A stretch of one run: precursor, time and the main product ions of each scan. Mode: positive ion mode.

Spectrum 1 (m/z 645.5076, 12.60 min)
[85.080 | 32 / 147.066 | 29 / 149.095 | 28 / 166.095 | 28 / 166.130 | 35 / 215.175 | 30 / 223.063 | 33 / 235.085 | 32 / 268.129 | 34 / 338.241 | 34 / 445.177 | 28 / 445.289 | 27 / 446.400 | 27 / 509.454 | 27 / 557.369 | 27 / 562.461 | 31 / 599.544 | 29 / 642.445 | 31 / 642.487 | 62 / 643.292 | 36 / 643.479 | 47 / 645.508 | 1000]

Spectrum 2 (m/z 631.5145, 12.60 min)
[149.040 | 56 / 207.028 | 47 / 208.095 | 47 / 281.049 | 51 / 297.086 | 46 / 317.117 | 56 / 327.335 | 54 / 339.332 | 49 / 349.262 | 49 / 358.076 | 47 / 452.801 | 57 / 469.320 | 105 / 564.502 | 47 / 565.507 | 54 / 585.527 | 78 / 586.547 | 67 / 610.508 | 57 / 621.869 | 54 / 628.517 | 152 / 629.335 | 51 / 629.513 | 120 / 631.510 | 1000]

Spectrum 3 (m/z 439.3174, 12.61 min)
[85.025 | 41 / 149.088 | 39 / 173.019 | 384 / 174.020 | 35 / 180.874 | 31 / 191.024 | 61 / 196.035 | 30 / 203.123 | 32 / 203.985 | 45 / 217.121 | 37 / 249.145 | 40 / 313.272 | 48 / 321.803 | 34 / 357.165 | 32 / 369.789 | 30 / 390.166 | 32 / 392.891 | 49 / 400.762 | 32 / 436.276 | 32 / 437.047 | 35 / 437.204 | 36 / 439.318 | 1000]

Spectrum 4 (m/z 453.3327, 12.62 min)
[86.095 | 148 / 116.993 | 62 / 121.094 | 50 / 180.034 | 50 / 187.036 | 352 / 188.042 | 137 / 274.985 | 107 / 283.077 | 55 / 285.806 | 55 / 286.811 | 80 / 289.244 | 50 / 299.990 | 75 / 338.142 | 66 / 369.166 | 66 / 384.173 | 53 / 397.016 | 59 / 411.249 | 64 / 430.291 | 59 / 446.714 | 59 / 451.245 | 98 / 451.327 | 144 / 453.337 | 1000]

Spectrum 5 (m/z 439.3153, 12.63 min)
[157.972 | 66 / 158.988 | 63 / 173.017 | 247 / 174.025 | 170 / 179.979 | 74 / 182.102 | 52 / 188.112 | 58 / 190.119 | 55 / 203.029 | 60 / 252.969 | 58 / 262.089 | 55 / 269.061 | 60 / 276.276 | 90 / 326.878 | 68 / 378.751 | 63 / 385.266 | 66 / 419.119 | 77 / 420.390 | 96 / 436.366 | 101 / 436.448 | 55 / 437.349 | 93 / 439.317 | 1000]

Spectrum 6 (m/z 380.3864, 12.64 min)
[93.070 | 63 / 100.073 | 58 / 149.128 | 55 / 161.095 | 60 / 173.010 | 55 / 176.923 | 77 / 181.075 | 113 / 190.902 | 58 / 191.064 | 55 / 215.036 | 55 / 226.957 | 48 / 230.968 | 53 / 233.897 | 67 / 247.207 | 84 / 248.012 | 60 / 257.176 | 53 / 265.113 | 60 / 268.270 | 65 / 280.820 | 51 / 282.956 | 51 / 318.163 | 55 / 380.389 | 1000]

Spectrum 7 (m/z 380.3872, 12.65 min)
[83.082 | 89 / 85.064 | 83 / 90.980 | 76 / 171.101 | 70 / 188.904 | 73 / 198.188 | 79 / 214.999 | 116 / 217.034 | 86 / 227.056 | 63 / 254.243 | 76 / 256.991 | 129 / 268.259 | 126 / 271.104 | 66 / 271.986 | 89 / 296.298 | 129 / 299.125 | 103 / 328.006 | 116 / 331.327 | 86 / 342.257 | 83 / 355.818 | 99 / 361.213 | 103 / 380.390 | 1000]

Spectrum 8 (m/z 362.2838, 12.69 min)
[86.097 | 93 / 106.063 | 1000 / 107.068 | 262 / 135.077 | 60 / 140.080 | 53 / 142.994 | 65 / 184.883 | 55 / 185.882 | 98 / 192.023 | 65 / 200.011 | 55 / 219.204 | 50 / 279.116 | 53 / 316.998 | 48 / 320.806 | 60 / 327.194 | 58 / 327.731 | 161 / 329.240 | 181 / 330.746 | 103 / 333.214 | 78 / 337.871 | 78 / 347.208 | 58 / 353.180 | 78]

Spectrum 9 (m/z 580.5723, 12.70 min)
[125.020 | 43 / 159.092 | 46 / 211.200 | 64 / 280.265 | 49 / 282.277 | 196 / 283.291 | 49 / 297.245 | 51 / 299.304 | 233 / 308.295 | 198 / 309.091 | 43 / 309.294 | 45 / 325.321 | 246 / 326.326 | 122 / 342.281 | 45 / 394.892 | 45 / 411.322 | 49 / 517.778 | 46 / 535.520 | 1000 / 536.524 | 295 / 537.519 | 51 / 558.335 | 67 / 577.367 | 96]

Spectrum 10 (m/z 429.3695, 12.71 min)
[95.083 | 36 / 149.095 | 72 / 151.074 | 35 / 159.077 | 28 / 159.115 | 30 / 163.110 | 57 / 165.089 | 281 / 167.069 | 32 / 177.089 | 161 / 179.104 | 81 / 189.084 | 39 / 191.101 | 75 / 201.128 | 38 / 204.110 | 34 / 205.125 | 84 / 205.158 | 34 / 219.135 | 41 / 233.149 | 51 / 401.339 | 34 / 427.300 | 88 / 427.351 | 56 / 429.372 | 1000]

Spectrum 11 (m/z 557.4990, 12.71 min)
[82.943 | 28 / 111.080 | 31 / 133.097 | 24 / 195.096 | 23 / 217.100 | 29 / 232.112 | 24 / 257.262 | 25 / 285.004 | 22 / 313.266 | 32 / 323.153 | 30 / 373.097 | 24 / 411.368 | 23 / 432.437 | 29 / 495.176 | 41 / 504.353 | 25 / 528.365 | 40 / 530.363 | 34 / 547.429 | 31 / 551.669 | 25 / 554.560 | 26 / 555.483 | 24 / 557.502 | 1000]

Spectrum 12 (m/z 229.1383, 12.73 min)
[120.961 | 61 / 129.967 | 83 / 149.069 | 70 / 163.961 | 174 / 184.886 | 49 / 186.971 | 67 / 193.152 | 61 / 211.124 | 37 / 229.137 | 1000]

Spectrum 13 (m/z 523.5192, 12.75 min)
[86.094 | 151 / 135.114 | 100 / 142.936 | 108 / 160.001 | 113 / 171.041 | 134 / 190.902 | 121 / 226.946 | 125 / 248.732 | 125 / 252.228 | 104 / 252.862 | 139 / 289.190 | 143 / 299.300 | 117 / 313.318 | 364 / 314.325 | 208 / 341.342 | 121 / 411.371 | 100 / 413.282 | 100 / 508.369 | 108 / 509.372 | 139 / 520.319 | 130 / 520.515 | 104 / 523.522 | 1000]

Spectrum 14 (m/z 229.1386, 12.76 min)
[142.991 | 121 / 189.113 | 94 / 190.888 | 117 / 229.137 | 1000]

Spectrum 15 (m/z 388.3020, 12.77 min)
[80.948 | 253 / 106.064 | 1000 / 107.068 | 221 / 123.076 | 80 / 137.960 | 92 / 184.035 | 100 / 192.003 | 92 / 195.069 | 108 / 223.095 | 76 / 226.950 | 84 / 254.896 | 120 / 285.286 | 177 / 297.073 | 76 / 300.793 | 108 / 320.859 | 145 / 341.184 | 88 / 358.728 | 112 / 361.821 | 129 / 372.321 | 92 / 379.211 | 96 / 386.297 | 173 / 388.304 | 169]

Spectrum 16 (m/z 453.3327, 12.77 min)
[82.943 | 62 / 85.027 | 65 / 101.060 | 57 / 167.135 | 55 / 181.079 | 73 / 184.879 | 68 / 187.006 | 62 / 187.035 | 290 / 225.085 | 80 / 237.004 | 43 / 239.228 | 47 / 239.979 | 40 / 249.257 | 43 / 268.164 | 50 / 318.952 | 47 / 419.341 | 73 / 428.497 | 73 / 429.296 | 70 / 433.276 | 60 / 451.299 | 107 / 451.366 | 57 / 453.331 | 1000]

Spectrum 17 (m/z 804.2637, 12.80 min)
[87.043 | 101 / 175.143 | 97 / 181.048 | 97 / 251.146 | 138 / 271.697 | 127 / 352.262 | 123 / 355.066 | 119 / 377.251 | 131 / 378.317 | 112 / 380.219 | 119 / 416.226 | 104 / 481.209 | 153 / 533.245 | 123 / 563.374 | 104 / 587.862 | 146 / 723.476 | 112 / 763.557 | 101 / 784.322 | 172 / 790.510 | 119 / 800.527 | 164 / 802.733 | 104 / 804.262 | 1000]

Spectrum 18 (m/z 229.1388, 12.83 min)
[80.945 | 66 / 129.970 | 45 / 142.983 | 39 / 145.956 | 63 / 169.117 | 54 / 184.884 | 57 / 211.121 | 69 / 229.139 | 1000]

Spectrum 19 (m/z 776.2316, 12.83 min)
[149.043 | 246 / 184.071 | 792 / 190.999 | 184 / 223.062 | 516 / 225.042 | 255 / 226.048 | 151 / 285.006 | 190 / 297.078 | 172 / 299.058 | 392 / 342.012 | 145 / 355.071 | 626 / 359.032 | 510 / 360.027 | 205 / 371.097 | 1000 / 372.097 | 246 / 429.082 | 288 / 445.116 | 329 / 503.105 | 217 / 707.569 | 205 / 773.524 | 229 / 774.569 | 169 / 776.238 | 234]

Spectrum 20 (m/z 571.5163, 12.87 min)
[171.092 | 6 / 252.261 | 7 / 264.268 | 22 / 282.274 | 35 / 300.283 | 12 / 313.271 | 7 / 350.210 | 6 / 424.898 | 7 / 451.377 | 6 / 458.188 | 6 / 468.272 | 9 / 523.522 | 7 / 524.531 | 6 / 529.858 | 6 / 554.516 | 31 / 555.519 | 9 / 556.519 | 17 / 568.441 | 13 / 568.566 | 16 / 569.326 | 6 / 569.429 | 6 / 571.515 | 1000]

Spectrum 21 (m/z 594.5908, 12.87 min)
[86.099 | 53 / 97.099 | 77 / 202.116 | 73 / 296.292 | 151 / 312.219 | 44 / 313.264 | 128 / 313.319 | 350 / 314.319 | 136 / 322.306 | 77 / 324.328 | 42 / 337.266 | 53 / 339.335 | 215 / 340.342 | 94 / 342.366 | 56 / 469.269 | 62 / 549.533 | 1000 / 549.649 | 86 / 550.536 | 464 / 575.498 | 94 / 577.461 | 70 / 591.069 | 51 / 592.469 | 103]

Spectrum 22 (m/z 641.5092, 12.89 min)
[106.051 | 227 / 145.059 | 438 / 237.079 | 62 / 237.218 | 411 / 238.220 | 108 / 266.245 | 414 / 267.250 | 92 / 294.242 | 1000 / 295.244 | 158 / 312.250 | 148 / 330.262 | 171 / 341.302 | 74 / 381.267 | 193 / 382.273 | 75 / 399.288 | 356 / 400.218 | 62 / 417.304 | 124 / 536.473 | 130 / 599.543 | 109 / 623.498 | 323 / 624.501 | 146 / 641.512 | 709]

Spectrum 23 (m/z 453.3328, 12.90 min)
[187.035 | 349 / 188.038 | 43 / 205.047 | 12 / 453.334 | 1000]

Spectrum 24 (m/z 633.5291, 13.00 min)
[125.092 | 60 / 135.118 | 54 / 205.000 | 47 / 223.964 | 44 / 226.948 | 99 / 240.229 | 46 / 308.238 | 44 / 324.300 | 57 / 349.330 | 49 / 409.260 | 51 / 419.229 | 46 / 574.501 | 122 / 579.521 | 46 / 587.556 | 111 / 588.562 | 54 / 595.985 | 60 / 630.492 | 91 / 630.550 | 129 / 631.404 | 75 / 631.454 | 147 / 631.546 | 46 / 633.529 | 1000]

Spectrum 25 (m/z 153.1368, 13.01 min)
[112.100 | 45 / 153.135 | 1000]

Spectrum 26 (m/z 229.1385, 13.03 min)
[109.078 | 87 / 119.972 | 51 / 121.969 | 53 / 163.965 | 119 / 181.975 | 68 / 189.131 | 61 / 229.139 | 1000]

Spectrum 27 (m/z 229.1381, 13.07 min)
[82.942 | 53 / 89.046 | 46 / 90.970 | 51 / 129.968 | 40 / 141.981 | 51 / 149.065 | 51 / 163.964 | 42 / 164.973 | 81 / 172.083 | 57 / 176.112 | 24 / 181.964 | 46 / 229.139 | 1000]

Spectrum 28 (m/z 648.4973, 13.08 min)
[202.121 | 246 / 321.131 | 97 / 336.155 | 214 / 348.160 | 101 / 349.164 | 484 / 350.168 | 174 / 351.178 | 138 / 352.186 | 134 / 362.181 | 120 / 363.182 | 91 / 570.430 | 106 / 578.511 | 192 / 579.524 | 140 / 615.459 | 491 / 616.467 | 250 / 630.493 | 1000 / 631.490 | 437 / 632.478 | 158 / 633.471 | 82 / 645.494 | 83 / 646.561 | 89 / 648.500 | 983]

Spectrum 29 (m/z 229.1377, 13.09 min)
[90.977 | 107 / 116.154 | 96 / 119.971 | 27 / 123.969 | 41 / 145.952 | 107 / 147.947 | 43 / 148.097 | 47 / 150.080 | 43 / 164.961 | 53 / 182.887 | 53 / 184.883 | 57 / 186.980 | 80 / 204.102 | 57 / 211.104 | 35 / 211.127 | 57 / 212.123 | 53 / 229.138 | 1000]

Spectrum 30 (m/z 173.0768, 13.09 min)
[128.068 | 63 / 128.139 | 97 / 130.059 | 45 / 130.084 | 86 / 133.926 | 75 / 173.077 | 1000]

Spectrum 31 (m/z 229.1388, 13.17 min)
[91.976 | 42 / 118.964 | 32 / 142.988 | 82 / 145.949 | 40 / 163.955 | 37 / 184.888 | 196 / 189.103 | 54 / 189.971 | 40 / 196.135 | 62 / 229.137 | 1000]

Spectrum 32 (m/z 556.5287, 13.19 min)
[111.117 | 15 / 254.247 | 50 / 254.282 | 31 / 255.247 | 19 / 266.282 | 100 / 284.291 | 133 / 285.292 | 42 / 302.301 | 32 / 308.289 | 15 / 310.276 | 25 / 326.303 | 27 / 415.348 | 15 / 502.498 | 21 / 520.511 | 78 / 521.516 | 55 / 536.508 | 18 / 538.519 | 408 / 539.524 | 119 / 540.517 | 32 / 554.445 | 18 / 554.509 | 52 / 556.531 | 1000]

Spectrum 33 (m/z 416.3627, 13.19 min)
[82.943 | 46 / 94.035 | 28 / 141.997 | 35 / 150.064 | 193 / 151.074 | 613 / 168.947 | 46 / 177.088 | 90 / 190.904 | 31 / 191.103 | 204 / 196.040 | 28 / 263.047 | 25 / 265.038 | 30 / 316.229 | 44 / 332.916 | 65 / 371.330 | 32 / 372.981 | 30 / 373.303 | 37 / 374.311 | 30 / 385.737 | 30 / 401.347 | 52 / 414.306 | 60 / 416.362 | 1000]

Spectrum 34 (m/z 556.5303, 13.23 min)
[97.103 | 83 / 121.098 | 136 / 177.107 | 80 / 189.163 | 91 / 234.182 | 86 / 254.243 | 99 / 266.283 | 214 / 267.287 | 118 / 270.241 | 91 / 284.293 | 174 / 294.255 | 96 / 300.290 | 102 / 383.190 | 80 / 468.411 | 289 / 520.511 | 214 / 521.512 | 126 / 536.503 | 430 / 538.516 | 289 / 539.513 | 163 / 553.293 | 110 / 554.490 | 128 / 556.532 | 1000]

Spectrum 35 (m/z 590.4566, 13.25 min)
[99.076 | 25 / 173.077 | 33 / 174.092 | 26 / 188.119 | 28 / 202.120 | 61 / 216.102 | 30 / 217.144 | 93 / 238.249 | 25 / 287.234 | 25 / 330.392 | 29 / 447.308 | 25 / 481.722 | 25 / 546.384 | 46 / 562.432 | 31 / 574.427 | 150 / 575.423 | 68 / 576.445 | 80 / 587.505 | 46 / 587.537 | 46 / 588.376 | 33 / 588.429 | 37 / 590.457 | 1000]

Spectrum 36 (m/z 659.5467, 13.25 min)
[94.055 | 30 / 118.153 | 24 / 133.098 | 23 / 134.102 | 28 / 137.092 | 24 / 161.079 | 22 / 196.132 | 25 / 229.144 | 27 / 233.014 | 37 / 247.241 | 24 / 309.261 | 38 / 352.242 | 23 / 358.243 | 35 / 375.249 | 23 / 407.338 | 30 / 523.471 | 38 / 565.038 | 24 / 587.201 | 27 / 656.548 | 32 / 656.635 | 43 / 657.509 | 113 / 659.551 | 1000]

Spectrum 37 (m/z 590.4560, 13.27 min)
[173.117 | 48 / 188.100 | 66 / 190.798 | 61 / 202.119 | 78 / 230.150 | 55 / 264.259 | 53 / 338.301 | 50 / 354.295 | 51 / 373.356 | 58 / 428.315 | 159 / 511.307 | 56 / 547.410 | 56 / 551.518 | 76 / 569.487 | 50 / 574.417 | 158 / 575.453 | 86 / 587.446 | 120 / 587.513 | 146 / 588.459 | 96 / 588.521 | 78 / 588.593 | 56 / 590.452 | 1000]

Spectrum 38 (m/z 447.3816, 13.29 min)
[97.096 | 101 / 105.046 | 109 / 109.057 | 101 / 135.079 | 388 / 137.055 | 182 / 139.076 | 151 / 151.145 | 97 / 155.003 | 93 / 163.071 | 260 / 165.090 | 508 / 177.089 | 132 / 177.123 | 128 / 179.104 | 116 / 233.151 | 89 / 275.199 | 105 / 289.220 | 89 / 353.232 | 85 / 401.378 | 143 / 406.269 | 85 / 429.368 | 124 / 445.232 | 97 / 447.383 | 1000]

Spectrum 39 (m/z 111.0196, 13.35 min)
[79.000 | 517 / 82.998 | 650 / 83.996 | 467 / 88.003 | 1000 / 89.001 | 534 / 89.996 | 400 / 98.006 | 550 / 100.014 | 600 / 101.000 | 433 / 106.014 | 817 / 109.019 | 500]

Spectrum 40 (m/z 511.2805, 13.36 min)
[117.842 | 67 / 137.052 | 34 / 142.936 | 1000 / 144.930 | 48 / 147.113 | 47 / 160.946 | 79 / 175.075 | 32 / 175.144 | 32 / 195.080 | 37 / 201.115 | 44 / 226.087 | 31 / 240.955 | 32 / 283.257 | 85 / 291.804 | 31 / 311.202 | 48 / 463.292 | 35 / 488.789 | 82 / 491.258 | 32 / 508.315 | 48 / 508.470 | 32 / 509.225 | 51 / 509.352 | 41]

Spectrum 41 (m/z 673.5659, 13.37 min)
[121.099 | 9 / 142.943 | 19 / 160.120 | 7 / 264.843 | 9 / 283.141 | 8 / 312.082 | 7 / 314.963 | 8 / 368.154 | 7 / 537.439 | 9 / 572.466 | 9 / 604.501 | 8 / 627.567 | 11 / 628.601 | 8 / 635.500 | 8 / 652.635 | 7 / 670.490 | 11 / 670.552 | 12 / 670.590 | 14 / 670.633 | 10 / 671.534 | 13 / 671.602 | 17 / 673.567 | 1000]

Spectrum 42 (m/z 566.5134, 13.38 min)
[164.919 | 272 / 200.898 | 84 / 253.214 | 502 / 264.272 | 86 / 270.237 | 124 / 278.287 | 272 / 282.280 | 240 / 283.284 | 127 / 284.298 | 90 / 296.298 | 223 / 299.297 | 99 / 310.304 | 331 / 328.334 | 107 / 530.492 | 118 / 548.417 | 129 / 548.505 | 974 / 549.508 | 202 / 550.515 | 150 / 563.555 | 103 / 564.444 | 176 / 564.560 | 124 / 566.515 | 1000]

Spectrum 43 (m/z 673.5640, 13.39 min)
[604.524 | 6 / 609.486 | 6 / 653.558 | 5 / 670.444 | 8 / 670.517 | 12 / 670.603 | 8 / 671.519 | 6 / 671.600 | 7 / 673.564 | 1000]

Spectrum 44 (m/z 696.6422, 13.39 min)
[117.069 | 33 / 149.095 | 35 / 161.095 | 26 / 213.160 | 35 / 215.172 | 32 / 306.264 | 30 / 324.324 | 52 / 325.332 | 103 / 341.349 | 297 / 342.352 | 79 / 413.349 | 164 / 414.356 | 62 / 651.503 | 40 / 651.586 | 1000 / 652.521 | 30 / 652.587 | 554 / 653.597 | 94 / 654.587 | 40 / 678.559 | 28 / 693.395 | 28 / 694.512 | 32 / 694.614 | 27]

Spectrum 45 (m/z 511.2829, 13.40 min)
[105.066 | 52 / 133.096 | 42 / 135.116 | 46 / 142.937 | 1000 / 167.070 | 44 / 179.067 | 47 / 183.999 | 46 / 191.970 | 51 / 220.131 | 51 / 276.115 | 51 / 327.204 | 44 / 370.356 | 51 / 403.090 | 66 / 427.773 | 47 / 481.848 | 66 / 488.779 | 169 / 488.846 | 69 / 489.264 | 93 / 508.567 | 46 / 509.294 | 63 / 509.333 | 58 / 511.283 | 506]

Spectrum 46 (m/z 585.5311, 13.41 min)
[180.177 | 10 / 218.146 | 11 / 255.210 | 10 / 282.272 | 15 / 283.281 | 10 / 299.255 | 14 / 299.300 | 14 / 304.256 | 9 / 308.120 | 11 / 340.369 | 13 / 410.261 | 10 / 415.415 | 10 / 430.069 | 10 / 537.528 | 20 / 542.534 | 10 / 564.528 | 16 / 582.317 | 13 / 582.362 | 15 / 582.424 | 10 / 582.546 | 64 / 583.545 | 25 / 585.531 | 1000]

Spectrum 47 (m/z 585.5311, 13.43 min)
[133.075 | 6 / 157.084 | 6 / 170.193 | 8 / 172.074 | 6 / 216.191 | 6 / 282.274 | 13 / 283.281 | 7 / 294.117 | 11 / 295.121 | 8 / 322.839 | 8 / 350.160 | 8 / 378.211 | 7 / 429.194 | 7 / 509.156 | 7 / 512.999 | 6 / 537.546 | 9 / 538.519 | 7 / 582.380 | 9 / 582.535 | 16 / 582.870 | 10 / 583.544 | 18 / 585.530 | 1000]

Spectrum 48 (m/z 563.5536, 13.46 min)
[281.296 | 100 / 282.246 | 46 / 282.278 | 375 / 283.278 | 69 / 299.303 | 145 / 308.291 | 191 / 309.291 | 87 / 309.328 | 78 / 310.309 | 487 / 311.309 | 91 / 325.323 | 272 / 327.338 | 314 / 328.334 | 49 / 353.357 | 47 / 545.523 | 46 / 560.483 | 45 / 560.530 | 57 / 561.328 | 58 / 561.397 | 55 / 561.456 | 40 / 561.512 | 64 / 563.549 | 1000]

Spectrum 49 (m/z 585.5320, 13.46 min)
[294.109 | 8 / 295.120 | 7 / 308.132 | 18 / 322.155 | 6 / 364.184 | 6 / 420.254 | 9 / 434.267 | 5 / 537.531 | 7 / 560.268 | 5 / 574.424 | 8 / 582.364 | 11 / 582.548 | 15 / 582.584 | 10 / 583.327 | 7 / 583.432 | 11 / 583.482 | 6 / 583.557 | 5 / 585.532 | 1000]

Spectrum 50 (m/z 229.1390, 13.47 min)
[101.963 | 81 / 111.041 | 81 / 116.047 | 71 / 129.969 | 56 / 142.989 | 149 / 145.948 | 87 / 163.968 | 81 / 165.957 | 81 / 182.885 | 68 / 184.882 | 71 / 191.116 | 53 / 213.125 | 90 / 229.138 | 1000]

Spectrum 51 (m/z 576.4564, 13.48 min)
[164.918 | 68 / 334.234 | 36 / 537.294 | 21 / 573.534 | 1000 / 574.535 | 431 / 576.461 | 561]

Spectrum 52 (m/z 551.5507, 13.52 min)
[82.944 | 32 / 86.096 | 61 / 123.115 | 25 / 141.168 | 26 / 142.938 | 217 / 211.204 | 31 / 250.249 | 23 / 296.292 | 180 / 313.319 | 630 / 314.275 | 25 / 314.322 | 94 / 324.325 | 109 / 325.329 | 41 / 341.351 | 358 / 342.355 | 149 / 511.278 | 103 / 512.280 | 67 / 513.288 | 23 / 532.498 | 22 / 540.185 | 30 / 548.380 | 28 / 551.552 | 1000]

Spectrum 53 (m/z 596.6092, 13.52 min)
[86.096 | 26 / 86.970 | 25 / 142.937 | 218 / 154.830 | 24 / 160.950 | 26 / 296.291 | 148 / 297.290 | 29 / 310.308 | 82 / 311.315 | 23 / 313.321 | 297 / 314.324 | 84 / 324.324 | 122 / 325.328 | 45 / 341.350 | 245 / 342.354 | 37 / 511.279 | 83 / 551.550 | 1000 / 552.554 | 427 / 553.558 | 88 / 554.566 | 24 / 593.465 | 25 / 593.532 | 61]

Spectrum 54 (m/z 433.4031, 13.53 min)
[114.133 | 61 / 121.064 | 37 / 151.070 | 52 / 161.092 | 57 / 164.079 | 50 / 165.087 | 98 / 166.091 | 156 / 167.092 | 50 / 193.085 | 57 / 238.071 | 33 / 264.081 | 41 / 265.975 | 42 / 299.224 | 39 / 317.159 | 41 / 329.167 | 50 / 336.094 | 61 / 343.877 | 35 / 369.968 | 37 / 430.375 | 81 / 431.340 | 53 / 431.376 | 201 / 433.405 | 1000]

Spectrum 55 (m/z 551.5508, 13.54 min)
[90.975 | 32 / 142.936 | 372 / 226.977 | 31 / 251.001 | 30 / 296.289 | 89 / 312.244 | 36 / 313.277 | 36 / 313.318 | 287 / 314.325 | 72 / 324.324 | 146 / 326.328 | 46 / 341.348 | 301 / 342.329 | 30 / 342.358 | 65 / 453.088 | 32 / 477.297 | 36 / 509.502 | 40 / 511.285 | 240 / 511.346 | 33 / 512.296 | 54 / 531.314 | 30 / 551.550 | 1000]

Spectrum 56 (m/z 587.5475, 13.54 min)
[139.025 | 38 / 142.938 | 65 / 145.005 | 41 / 151.120 | 39 / 166.098 | 39 / 278.121 | 42 / 294.113 | 61 / 308.131 | 43 / 308.293 | 33 / 310.315 | 46 / 325.318 | 43 / 353.350 | 54 / 532.324 | 34 / 546.419 | 32 / 548.407 | 53 / 560.092 | 34 / 575.412 | 39 / 576.435 | 76 / 584.514 | 33 / 584.551 | 41 / 585.535 | 253 / 587.549 | 1000]

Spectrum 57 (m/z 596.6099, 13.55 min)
[86.096 | 129 / 142.936 | 1000 / 157.044 | 97 / 296.294 | 183 / 310.311 | 363 / 311.313 | 409 / 313.324 | 366 / 314.326 | 100 / 327.332 | 260 / 341.348 | 149 / 342.351 | 111 / 356.215 | 103 / 442.011 | 89 / 511.289 | 386 / 512.283 | 186 / 551.488 | 111 / 551.558 | 812 / 552.554 | 357 / 593.468 | 494 / 593.626 | 89 / 594.474 | 111 / 594.586 | 129]

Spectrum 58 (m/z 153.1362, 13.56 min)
[83.058 | 53 / 95.060 | 50 / 113.105 | 72 / 153.136 | 1000]

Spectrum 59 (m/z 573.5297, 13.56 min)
[109.098 | 86 / 141.097 | 93 / 149.085 | 104 / 163.109 | 86 / 164.917 | 194 / 165.088 | 156 / 166.018 | 111 / 266.286 | 149 / 284.287 | 149 / 339.337 | 170 / 350.305 | 93 / 352.247 | 214 / 429.101 | 97 / 537.293 | 90 / 552.532 | 242 / 553.531 | 104 / 570.204 | 90 / 570.510 | 239 / 570.550 | 363 / 571.457 | 260 / 571.549 | 405 / 573.536 | 1000]

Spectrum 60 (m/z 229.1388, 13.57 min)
[117.977 | 69 / 119.972 | 271 / 142.995 | 214 / 145.947 | 92 / 149.073 | 134 / 163.941 | 88 / 163.970 | 107 / 168.136 | 134 / 171.167 | 80 / 184.884 | 57 / 185.024 | 69 / 186.980 | 332 / 187.147 | 95 / 188.147 | 53 / 189.113 | 126 / 212.127 | 65 / 229.140 | 1000]

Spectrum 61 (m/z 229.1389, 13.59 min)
[119.971 | 64 / 145.954 | 89 / 163.962 | 110 / 181.982 | 148 / 184.890 | 186 / 186.980 | 144 / 189.112 | 203 / 200.082 | 136 / 208.093 | 55 / 229.138 | 1000]

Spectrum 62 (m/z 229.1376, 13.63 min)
[141.980 | 102 / 190.100 | 93 / 212.233 | 62 / 229.139 | 1000]

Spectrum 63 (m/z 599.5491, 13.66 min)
[232.912 | 11 / 235.152 | 11 / 264.260 | 15 / 282.284 | 14 / 289.267 | 12 / 295.142 | 12 / 300.291 | 21 / 312.319 | 10 / 319.061 | 12 / 319.223 | 10 / 348.267 | 10 / 381.226 | 11 / 551.545 | 14 / 552.559 | 10 / 578.392 | 10 / 581.116 | 10 / 581.485 | 11 / 596.424 | 18 / 596.497 | 28 / 596.563 | 18 / 597.445 | 48 / 599.550 | 1000]

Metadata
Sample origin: Mus musculus
MS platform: maXis
Preparation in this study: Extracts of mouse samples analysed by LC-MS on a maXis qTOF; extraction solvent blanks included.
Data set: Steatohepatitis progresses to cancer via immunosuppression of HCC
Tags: HCC, NAFLD, NASH
